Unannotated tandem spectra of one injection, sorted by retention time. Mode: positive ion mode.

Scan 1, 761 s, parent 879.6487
116.9699 <82>
195.0350 <999>
667.5729 <35>
667.6094 <213>
685.6154 <180>
685.6505 <36>
709.6285 <73>
723.5937 <37>
724.5743 <111>
879.6454 <387>

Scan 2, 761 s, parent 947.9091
381.3826 <55>
383.3989 <43>
645.6304 <34>
647.6442 <796>
929.9047 <123>
947.9077 <999>

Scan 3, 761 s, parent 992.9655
381.3800 <53>
383.4025 <89>
647.6414 <689>
929.9280 <48>
947.8989 <999>
992.9557 <35>

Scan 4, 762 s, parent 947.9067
381.3822 <56>
383.4006 <47>
647.6432 <824>
929.8969 <114>
947.9078 <999>

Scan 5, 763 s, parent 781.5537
646.6317 <162>
664.6565 <32>
682.6536 <175>
723.5964 <999>
724.5872 <41>
781.5535 <227>

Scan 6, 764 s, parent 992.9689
647.6443 <564>
929.9188 <38>
947.9060 <999>

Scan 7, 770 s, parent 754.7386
74.0964 <62>
100.1135 <35>
381.3834 <205>
515.2158 <34>
565.5377 <59>
645.6322 <999>
663.6371 <488>
673.6501 <39>
677.6517 <52>
681.6044 <137>
681.6497 <728>
681.6915 <39>
754.7284 <123>

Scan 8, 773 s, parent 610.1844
73.0482 <78>
147.0650 <93>
207.0323 <41>
221.0855 <142>
266.9974 <286>
281.0522 <212>
355.0704 <999>
371.0999 <42>
400.9793 <106>
401.0081 <43>
415.0402 <73>
610.1925 <443>

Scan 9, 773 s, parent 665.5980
100.1120 <53>
364.3569 <33>
366.3619 <34>
381.3856 <192>
383.4025 <187>
384.3269 <45>
401.3511 <46>
647.6417 <999>

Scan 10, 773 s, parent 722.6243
89.0654 <244>
100.1126 <151>
116.9715 <140>
133.0867 <249>
163.1094 <165>
177.1156 <229>
247.2014 <203>
275.2318 <71>
332.2374 <157>
364.3605 <82>
383.4140 <84>
387.3319 <85>
403.3572 <346>
645.6075 <438>
649.6693 <220>
663.4454 <666>
663.4767 <777>
663.6407 <999>
663.6692 <777>
669.5984 <725>
669.6278 <669>
677.6860 <449>
705.4966 <114>

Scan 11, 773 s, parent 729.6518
355.3007 <79>
381.3807 <53>
384.3273 <363>
385.3340 <129>
386.3268 <53>
386.3442 <258>
387.3558 <136>
401.3493 <264>
403.3787 <120>
404.3709 <157>
412.3565 <158>
414.3870 <85>
429.3860 <105>
666.5906 <193>
666.6271 <108>
667.5829 <224>
667.6094 <263>
667.6654 <124>
670.6130 <62>
670.6337 <264>
684.6252 <165>
684.6542 <78>
685.6250 <196>
693.6307 <999>
711.6356 <280>
722.5849 <185>
723.5732 <72>
729.6592 <493>

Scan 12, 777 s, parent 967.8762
384.3250 <210>
386.3452 <45>
401.3519 <237>
403.3682 <37>
665.5957 <963>
667.6116 <236>
683.5876 <31>
683.6132 <55>
949.8627 <144>
949.9017 <40>
967.8776 <999>

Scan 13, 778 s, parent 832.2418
147.0620 <37>
207.0341 <44>
221.0844 <82>
266.9916 <25>
281.0486 <252>
283.0220 <52>
284.0263 <23>
326.9647 <59>
341.0285 <41>
355.0703 <695>
400.9827 <41>
415.0275 <52>
415.0452 <28>
429.0878 <103>
503.1155 <42>
577.1417 <33>
701.6007 <27>
815.1984 <29>
832.2422 <999>

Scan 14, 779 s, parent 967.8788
384.3267 <228>
401.3513 <284>
665.5961 <999>
667.6117 <80>
683.6036 <123>
949.8650 <168>
967.8705 <947>

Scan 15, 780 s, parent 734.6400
105.0722 <160>
155.0702 <65>
173.0741 <183>
355.3064 <66>
384.3125 <256>
399.3142 <70>
399.3340 <174>
401.3583 <52>
417.3442 <320>
663.5664 <134>
663.5876 <112>
663.6135 <45>
667.5974 <494>
681.5618 <91>
681.5923 <999>
681.6249 <136>
699.5543 <184>
699.6003 <552>
699.6420 <138>
703.6060 <531>
717.3301 <699>
717.5745 <47>
717.6029 <769>
717.6354 <419>

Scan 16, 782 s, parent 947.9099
364.3584 <29>
381.3841 <99>
645.6277 <532>
647.6438 <163>
663.6393 <92>
929.8961 <106>
929.9381 <17>
947.9075 <999>

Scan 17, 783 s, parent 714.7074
105.0702 <77>
386.3397 <620>
403.3646 <237>
414.3710 <412>
415.3727 <37>
431.3954 <152>
669.6227 <259>
696.6401 <108>
697.6549 <999>

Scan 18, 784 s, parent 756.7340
105.0694 <115>
358.2944 <101>
386.3371 <619>
403.3563 <96>
414.3744 <565>
427.0824 <88>
431.3972 <89>
431.4198 <133>
639.5429 <54>
647.6482 <136>
683.6304 <56>
683.6645 <84>
697.6294 <254>
697.6637 <999>
756.7302 <749>

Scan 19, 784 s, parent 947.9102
364.3580 <25>
381.3830 <81>
645.6265 <690>
647.6427 <45>
663.6377 <137>
929.8748 <34>
929.9057 <58>
947.9086 <999>

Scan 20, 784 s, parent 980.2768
147.0633 <24>
207.0323 <26>
221.0840 <82>
266.9985 <21>
281.0503 <198>
295.1083 <8>
326.9610 <9>
341.0193 <109>
355.0692 <163>
369.1217 <20>
400.9891 <10>
415.0330 <61>
429.0873 <263>
489.0518 <14>
503.1043 <213>
645.6027 <17>
645.6263 <30>
963.2423 <15>
980.2780 <999>

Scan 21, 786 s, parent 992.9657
381.3851 <72>
645.6268 <502>
663.6388 <117>
929.9029 <97>
947.9031 <999>
992.9532 <43>

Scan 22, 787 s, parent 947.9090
364.3579 <30>
381.3826 <94>
645.6282 <668>
647.6434 <45>
663.6392 <148>
929.8916 <115>
947.9079 <999>

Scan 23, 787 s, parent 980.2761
73.0483 <9>
147.0650 <25>
207.0317 <38>
221.0838 <94>
239.0945 <8>
266.9928 <9>
281.0513 <194>
295.1077 <30>
299.0671 <8>
326.9684 <10>
341.0162 <110>
355.0702 <171>
369.1190 <10>
381.3829 <11>
400.9778 <13>
415.0389 <61>
429.0876 <257>
489.0592 <17>
503.1061 <154>
645.6151 <32>
645.6375 <19>
963.2018 <9>
963.2606 <12>
963.8670 <8>
980.2735 <999>

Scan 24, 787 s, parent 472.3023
83.0886 <54>
100.1126 <999>

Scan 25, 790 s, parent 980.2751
147.0660 <29>
207.0297 <31>
221.0840 <81>
265.0198 <9>
267.0049 <11>
281.0504 <197>
295.1005 <34>
299.0631 <10>
326.9682 <11>
341.0174 <104>
355.0690 <193>
369.1193 <17>
415.0311 <35>
429.0881 <243>
503.1066 <169>
577.1123 <11>
724.6083 <7>
725.1700 <15>
963.2319 <10>
963.2705 <16>
963.7193 <22>
980.2720 <999>

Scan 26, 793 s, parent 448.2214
85.1041 <212>
99.0448 <76>
119.0497 <999>
122.0943 <338>
129.0547 <348>
149.0218 <839>
150.0306 <422>
207.0603 <496>
243.1550 <358>
355.0694 <289>

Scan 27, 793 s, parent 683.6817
100.1131 <35>
207.0286 <65>
297.2195 <57>
341.0220 <181>
365.3486 <51>
365.3685 <59>
366.3676 <102>
367.3095 <39>
381.3870 <147>
382.3856 <224>
383.3884 <168>
384.3263 <304>
386.3421 <113>
401.3604 <168>
429.0843 <127>
429.1086 <38>
620.6338 <61>
645.6526 <90>
647.6065 <173>
647.6344 <999>
665.5999 <842>
665.6414 <419>
665.6790 <32>
666.5621 <42>

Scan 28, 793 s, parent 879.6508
116.9662 <39>
195.0358 <999>
381.4049 <178>
382.3972 <107>
383.3908 <320>
384.3359 <178>
386.3488 <107>
647.6177 <139>
647.6382 <185>
667.6292 <47>
685.6335 <95>
879.6521 <485>

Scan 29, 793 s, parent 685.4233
105.0701 <60>
355.2989 <35>
384.3265 <280>
386.3412 <519>
401.3521 <145>
403.3683 <200>
667.6110 <999>

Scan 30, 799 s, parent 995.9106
384.3223 <87>
401.3521 <152>
414.3739 <114>
431.3978 <125>
695.6411 <999>
977.8969 <91>
995.9113 <812>

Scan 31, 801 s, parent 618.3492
46.0680 <71>
201.1095 <592>
255.1635 <666>
529.2858 <713>
573.3940 <999>
600.4446 <767>
601.2877 <511>

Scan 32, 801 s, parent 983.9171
367.2892 <32>
384.3254 <208>
401.3543 <251>
665.5976 <999>
666.5883 <32>
683.6006 <117>
739.5596 <32>
947.8516 <45>
965.8633 <187>
967.8215 <69>

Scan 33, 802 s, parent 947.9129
364.3459 <24>
364.3546 <11>
381.3823 <67>
383.4017 <29>
645.6279 <378>
647.6425 <355>
663.6392 <60>
929.8988 <108>
929.9407 <38>
947.9062 <999>

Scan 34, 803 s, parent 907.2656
73.0497 <15>
147.0638 <144>
221.0809 <114>
222.0894 <13>
268.0052 <56>
281.0464 <57>
281.0607 <14>
282.0502 <14>
341.0210 <94>
342.0246 <157>
355.0570 <152>
355.0763 <48>
356.0562 <32>
356.0670 <152>
395.1936 <51>
415.0370 <87>
429.0698 <53>
429.0884 <229>
430.0587 <35>
430.0868 <141>
430.1024 <106>
723.6135 <92>
725.6024 <240>
907.2552 <999>

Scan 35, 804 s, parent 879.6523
116.9680 <103>
134.9761 <23>
195.0363 <778>
403.3664 <40>
665.6098 <52>
667.6052 <169>
667.6245 <104>
685.6212 <250>
879.6508 <999>

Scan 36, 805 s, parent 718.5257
355.2991 <51>
384.3260 <428>
401.3526 <353>
665.5969 <999>
683.6057 <191>
701.6195 <465>

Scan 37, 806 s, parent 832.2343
147.0626 <93>
207.0332 <37>
221.0812 <142>
221.0924 <38>
266.9957 <136>
281.0483 <418>
281.0704 <86>
341.0109 <47>
341.0271 <94>
355.0698 <999>
503.1227 <215>
665.5986 <132>
832.2328 <921>

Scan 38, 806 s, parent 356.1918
45.0388 <50>
46.0674 <101>
73.0279 <365>
89.0560 <35>
89.0618 <140>
133.0867 <428>
283.1792 <999>

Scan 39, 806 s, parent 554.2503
74.0996 <72>
80.0505 <999>
107.0504 <57>
121.0630 <91>
122.0686 <31>
131.0795 <63>
133.0674 <272>
134.0695 <192>
145.0611 <133>
146.0702 <117>
163.0789 <35>
165.0790 <178>
189.0919 <152>
223.0642 <310>
281.0520 <139>
353.1477 <208>
355.0698 <313>
371.1064 <530>
469.2639 <540>

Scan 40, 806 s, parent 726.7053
100.1135 <45>
381.3832 <337>
386.3413 <36>
645.6205 <999>
649.6460 <51>
663.6234 <89>
663.6479 <135>
667.6674 <66>
681.6293 <247>
681.6530 <487>

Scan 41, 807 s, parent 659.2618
101.0575 <26>
105.0691 <66>
106.0766 <13>
181.0874 <34>
228.2010 <39>
358.3014 <79>
358.3198 <121>
359.3164 <200>
360.3190 <122>
376.3345 <25>
377.3366 <50>
384.3364 <13>
385.3311 <63>
386.3420 <94>
387.3425 <126>
401.3452 <13>
402.3418 <39>
403.3383 <13>
403.3593 <77>
574.2095 <15>
641.5925 <405>
642.5819 <49>
642.6069 <276>
659.2594 <999>

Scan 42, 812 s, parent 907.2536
148.0663 <43>
221.0864 <152>
222.0911 <82>
251.1121 <50>
281.0523 <191>
282.0654 <79>
295.1113 <27>
341.0027 <51>
341.0143 <29>
355.0594 <111>
355.0702 <297>
356.0656 <193>
369.1112 <15>
400.9911 <63>
429.0881 <261>
430.0842 <376>
503.1046 <133>
677.2944 <82>
723.5851 <191>
724.5878 <64>
724.6094 <64>
725.6141 <276>
822.3234 <90>
890.4045 <71>
907.2574 <999>

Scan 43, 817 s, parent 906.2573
73.0476 <16>
147.0644 <42>
173.0733 <12>
207.0329 <33>
209.0023 <53>
221.0846 <65>
221.0995 <21>
281.0529 <151>
295.1013 <32>
341.0215 <207>
345.1573 <34>
355.0714 <320>
373.1720 <36>
429.0624 <14>
429.0873 <296>
429.1091 <72>
703.6229 <12>
723.5632 <37>
723.5984 <149>
723.6449 <50>
724.5733 <93>
724.6097 <174>
724.6467 <50>
889.3745 <21>
889.4144 <55>
906.2587 <999>

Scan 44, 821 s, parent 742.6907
74.0980 <181>
80.0514 <38>
381.3877 <77>
382.3745 <39>
382.3915 <173>
383.3875 <71>
383.4031 <39>
384.3174 <302>
386.3238 <39>
395.1870 <52>
401.3517 <263>
401.3680 <79>
495.4975 <73>
513.5215 <89>
646.6259 <150>
646.6514 <33>
647.6390 <677>
663.4567 <51>
665.6030 <999>
665.6682 <178>
682.6584 <223>
683.5980 <51>
683.6321 <360>
683.6600 <412>
685.6317 <52>
697.6425 <329>

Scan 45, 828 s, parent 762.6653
384.3250 <91>
385.3299 <155>
386.3369 <134>
401.3570 <64>
402.3585 <156>
403.3611 <104>
663.5869 <37>
665.6002 <42>
666.6012 <123>
667.6003 <999>
681.5994 <30>
685.6138 <198>
702.6220 <80>
703.6248 <500>
704.6511 <33>
745.3525 <60>
762.6675 <54>

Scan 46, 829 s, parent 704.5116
105.0715 <48>
356.3008 <40>
357.3069 <35>
384.3236 <132>
385.3285 <291>
386.3362 <389>
387.3418 <296>
388.3490 <116>
401.3521 <105>
402.3542 <205>
403.3615 <219>
404.3715 <138>
405.3819 <34>
641.5939 <79>
659.5894 <41>
666.6058 <75>
667.5967 <36>
668.6086 <999>
669.6192 <951>
686.6227 <169>
687.4913 <43>
687.6222 <333>
704.5145 <217>

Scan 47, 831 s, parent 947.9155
381.3826 <171>
383.4087 <49>
645.6273 <919>
647.6266 <341>
647.6501 <421>
663.6152 <64>
663.6383 <193>
723.5770 <67>
929.9032 <200>
947.9180 <999>

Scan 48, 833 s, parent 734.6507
105.0689 <79>
173.0829 <157>
372.3318 <149>
384.3235 <389>
385.3280 <307>
386.3319 <62>
389.3491 <69>
395.1774 <147>
399.3369 <70>
401.3481 <244>
402.3506 <155>
403.3649 <71>
417.3467 <216>
663.5648 <221>
663.5974 <290>
666.5697 <73>
667.6038 <731>
671.6104 <100>
681.5446 <83>
681.5880 <999>
685.6006 <147>
699.6265 <205>
703.6281 <485>
717.3318 <75>
717.4915 <132>
717.6174 <554>
717.6528 <75>
734.6459 <286>

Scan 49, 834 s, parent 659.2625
101.0630 <14>
105.0700 <11>
358.3082 <115>
359.2966 <20>
359.3146 <109>
360.3281 <33>
375.3334 <13>
376.3336 <61>
381.2857 <10>
385.3386 <55>
386.3355 <51>
387.3485 <168>
395.1915 <7>
401.3477 <7>
403.3618 <42>
404.3825 <52>
497.3862 <16>
516.2238 <24>
529.1988 <24>
545.1901 <57>
546.2097 <8>
640.5672 <26>
641.5745 <106>
641.6097 <9>
641.6329 <9>
642.5781 <44>
642.6005 <198>
659.2648 <999>

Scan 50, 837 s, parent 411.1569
80.9517 <61>
94.0683 <33>
121.0665 <25>
217.0178 <125>
290.2489 <39>
353.1416 <330>
411.1627 <999>

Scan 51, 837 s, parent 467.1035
80.0523 <52>
80.9511 <70>
101.0574 <78>
304.2502 <67>
467.1014 <999>

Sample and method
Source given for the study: unidentified soil organisms
MS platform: TripleTOF 5600
Sample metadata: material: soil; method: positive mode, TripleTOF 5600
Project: Nitrogen deposition soil samples
Keywords: untargeted soil metabolomics
Repository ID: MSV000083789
